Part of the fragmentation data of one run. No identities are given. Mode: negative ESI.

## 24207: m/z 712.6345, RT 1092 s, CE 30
abundant: 653.629 472.410 362.409 146.935

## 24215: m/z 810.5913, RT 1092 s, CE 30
abundant: 100.934 158.976 326.833 424.217

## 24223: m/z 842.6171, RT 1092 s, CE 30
abundant: 101.024 100.934 89.025 661.630 119.035 662.633 158.976 680.651 113.024 679.645 686.009 463.177 391.294 582.484 431.370

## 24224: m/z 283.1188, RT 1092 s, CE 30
abundant: 201.026

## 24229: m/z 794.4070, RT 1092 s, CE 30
abundant: 108.538 324.878 112.499 267.095 96.178 351.607

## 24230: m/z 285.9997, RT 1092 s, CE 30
abundant: 59.014
less abundant: 201.979

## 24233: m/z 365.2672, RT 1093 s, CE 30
abundant: 283.264
less abundant: 306.346 64.972 356.310 59.014 359.011 276.098 148.074

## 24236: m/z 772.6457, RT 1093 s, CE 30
abundant: 121.030 650.609 309.281
less abundant: 310.285 651.619 136.039 311.288 146.094 144.029

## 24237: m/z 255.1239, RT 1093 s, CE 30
abundant: 255.124 154.948

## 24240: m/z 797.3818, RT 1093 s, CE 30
abundant: 145.050 225.967 680.291 112.986 545.428 239.867 384.236

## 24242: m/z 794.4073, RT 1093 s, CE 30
abundant: 143.036 371.153 396.372 328.341 390.440

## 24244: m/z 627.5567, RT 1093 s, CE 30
abundant: 94.022 348.980 140.926 340.125

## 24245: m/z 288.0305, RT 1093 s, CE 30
abundant: 59.014
less abundant: 227.973 203.973 185.963
low abundance: 228.982 155.127

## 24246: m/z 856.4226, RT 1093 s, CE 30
abundant: 121.029
low abundance: 180.584 154.302 216.957

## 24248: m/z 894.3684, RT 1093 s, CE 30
abundant: 100.934 158.975 283.263
less abundant: 284.268 638.615 843.699 342.362 113.847 281.249 289.754

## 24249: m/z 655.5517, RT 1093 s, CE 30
abundant: 81.848 100.933 115.217 228.007 134.396

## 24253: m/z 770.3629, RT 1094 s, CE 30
abundant: 309.280 303.231
less abundant: 295.264 281.249 301.219 478.334 119.035 140.012 117.020
low abundance: 172.121

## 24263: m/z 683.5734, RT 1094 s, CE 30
abundant: 397.371 398.372 623.598 453.414 441.415 351.362 440.410 452.411 622.609 352.368
less abundant: 241.218 396.381 253.218 254.221 75.961 647.612 422.397 335.979

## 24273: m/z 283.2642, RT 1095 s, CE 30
abundant: 283.264
low abundance: 201.025

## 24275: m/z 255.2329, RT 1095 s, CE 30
abundant: 255.233
low abundance: 87.008

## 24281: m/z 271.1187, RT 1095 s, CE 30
abundant: 271.119 59.014 57.035 183.103 88.086

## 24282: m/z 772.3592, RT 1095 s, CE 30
abundant: 121.029 650.610
less abundant: 408.387
low abundance: 254.250 632.598 602.591 309.279 337.350 383.353 424.378 284.262 295.263 303.234 297.279

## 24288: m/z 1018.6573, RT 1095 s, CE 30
abundant: 283.264
less abundant: 131.166 111.701 252.094

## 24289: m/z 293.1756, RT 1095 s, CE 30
abundant: 193.160 293.178 162.689 129.192 75.381 113.761 153.721 280.364 87.086 169.786

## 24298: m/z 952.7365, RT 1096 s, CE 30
abundant: 267.233 952.734
less abundant: 255.233 532.681 434.185 561.052

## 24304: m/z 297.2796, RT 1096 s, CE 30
abundant: 297.281
less abundant: 84.687

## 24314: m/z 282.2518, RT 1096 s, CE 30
abundant: 282.252
less abundant: 201.025 55.028 214.851 61.937

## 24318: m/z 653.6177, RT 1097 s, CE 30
abundant: 653.620
less abundant: 411.400 410.396 605.599 409.387 253.216 635.614 423.404
low abundance: 339.353 368.359 617.606 422.403 338.350 255.252 254.220 367.352 621.601 408.385 427.389 426.386 385.366 254.249

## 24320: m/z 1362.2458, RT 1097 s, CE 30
abundant: 650.609 651.613
less abundant: 652.613
low abundance: 408.388 603.593 254.250 602.589 383.354 337.348 284.260 651.470 651.755 147.909 651.507

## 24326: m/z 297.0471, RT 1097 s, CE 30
abundant: 297.244
less abundant: 297.281 296.269 297.050

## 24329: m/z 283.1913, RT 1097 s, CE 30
abundant: 96.892

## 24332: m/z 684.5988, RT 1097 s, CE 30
abundant: 624.604 153.503

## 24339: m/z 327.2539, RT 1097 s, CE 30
abundant: 327.256 59.014 69.101 64.052

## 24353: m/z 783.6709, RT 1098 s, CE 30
abundant: 131.035 131.071 426.486 133.051 120.107 122.933 415.186

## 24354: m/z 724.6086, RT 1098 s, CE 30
abundant: 664.619 268.229 196.877 343.205

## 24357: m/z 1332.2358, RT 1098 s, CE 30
abundant: 650.610
less abundant: 383.352 161.149 459.076 1184.630 964.067 281.892 367.346 182.222

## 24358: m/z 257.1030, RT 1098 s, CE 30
abundant: 54.924 257.105

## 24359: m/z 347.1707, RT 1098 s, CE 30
abundant: 59.014
less abundant: 54.462 336.470 62.500 57.035 182.696 70.243 123.138 60.232

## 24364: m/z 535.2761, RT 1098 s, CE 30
abundant: 59.014 101.172 76.775 95.263 431.130 86.713

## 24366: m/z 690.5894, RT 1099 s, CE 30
abundant: 225.213 271.827 530.847 95.169

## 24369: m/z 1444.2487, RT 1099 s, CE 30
abundant: 938.534 743.808 387.717

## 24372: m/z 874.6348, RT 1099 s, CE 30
abundant: 141.017
less abundant: 801.679 213.669 213.642 312.404

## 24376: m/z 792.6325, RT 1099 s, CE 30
abundant: 141.017
low abundance: 650.610 732.596 139.006 366.248

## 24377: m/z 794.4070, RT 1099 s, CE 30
abundant: 141.017
less abundant: 143.035 142.021 143.073
low abundance: 99.045

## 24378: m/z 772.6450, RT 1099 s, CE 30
abundant: 121.029 650.610
less abundant: 651.612 408.384
low abundance: 602.591 309.279 424.379 337.348 383.354 254.246 632.599 122.033 382.368 284.260 223.205 287.793

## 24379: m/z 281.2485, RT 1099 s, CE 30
abundant: 281.248
low abundance: 83.528

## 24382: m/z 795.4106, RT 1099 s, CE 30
abundant: 141.017 143.036
less abundant: 173.046 142.021 143.023 145.051 143.072

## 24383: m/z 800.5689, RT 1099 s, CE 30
abundant: 295.264 148.952 325.311 281.248
less abundant: 267.233 339.328
low abundance: 140.012 295.307 296.267 522.353 196.039 281.279 353.342 342.893 285.750

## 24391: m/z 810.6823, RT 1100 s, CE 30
abundant: 100.934 158.975
low abundance: 97.066 159.066 101.934 159.976 101.024 115.921 159.030

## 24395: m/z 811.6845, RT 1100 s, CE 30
abundant: 100.934 158.975
less abundant: 101.934 159.976
low abundance: 97.066 159.066 115.921 101.024 102.932 521.022 158.951 641.732 617.210 393.102

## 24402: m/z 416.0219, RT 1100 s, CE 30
abundant: 59.014
less abundant: 118.828 50.341 90.086

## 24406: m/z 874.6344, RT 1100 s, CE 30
abundant: 801.684 141.017 168.043
less abundant: 245.153

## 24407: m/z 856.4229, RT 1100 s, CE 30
abundant: 121.029 173.046 100.934
less abundant: 823.778 485.810 376.128 296.946 270.148 157.907 94.930

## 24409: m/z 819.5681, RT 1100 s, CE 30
abundant: 759.541 401.805 173.154 221.128

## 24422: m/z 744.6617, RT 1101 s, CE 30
abundant: 685.644
less abundant: 684.634 303.234 277.218 153.084 399.382 123.833 101.130

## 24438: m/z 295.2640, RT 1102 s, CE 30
abundant: 295.266 295.227

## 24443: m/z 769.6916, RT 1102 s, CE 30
abundant: 303.233 100.933 295.268 315.859 621.703

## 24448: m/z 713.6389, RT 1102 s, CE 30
abundant: 653.623
less abundant: 652.620 411.403 423.404 651.617 100.934

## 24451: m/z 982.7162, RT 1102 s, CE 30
abundant: 141.017 840.691 862.682
less abundant: 678.646 660.630 841.707 448.943 718.485 187.843 531.789

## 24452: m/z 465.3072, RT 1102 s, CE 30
abundant: 59.014
less abundant: 405.288 420.580 107.504 83.215

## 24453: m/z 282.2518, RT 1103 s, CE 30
abundant: 282.252
less abundant: 201.027 72.069 57.083 121.869

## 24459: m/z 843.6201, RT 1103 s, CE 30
abundant: 100.933 158.976 101.934
less abundant: 159.976 168.044 663.638
low abundance: 238.056 159.067 119.036 138.865 237.736

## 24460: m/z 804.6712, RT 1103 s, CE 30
abundant: 682.638
less abundant: 683.639 397.373 121.030 440.414 452.411 801.054 253.219
low abundance: 232.215 565.613 554.097 578.889 275.109

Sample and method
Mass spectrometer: Thermo Orbitrap ID-X Tribrid
Preparation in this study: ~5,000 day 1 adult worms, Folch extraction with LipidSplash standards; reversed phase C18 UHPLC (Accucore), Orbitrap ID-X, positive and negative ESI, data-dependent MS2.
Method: negative mode lipidomics, C18
Run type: pooled QC
Sample: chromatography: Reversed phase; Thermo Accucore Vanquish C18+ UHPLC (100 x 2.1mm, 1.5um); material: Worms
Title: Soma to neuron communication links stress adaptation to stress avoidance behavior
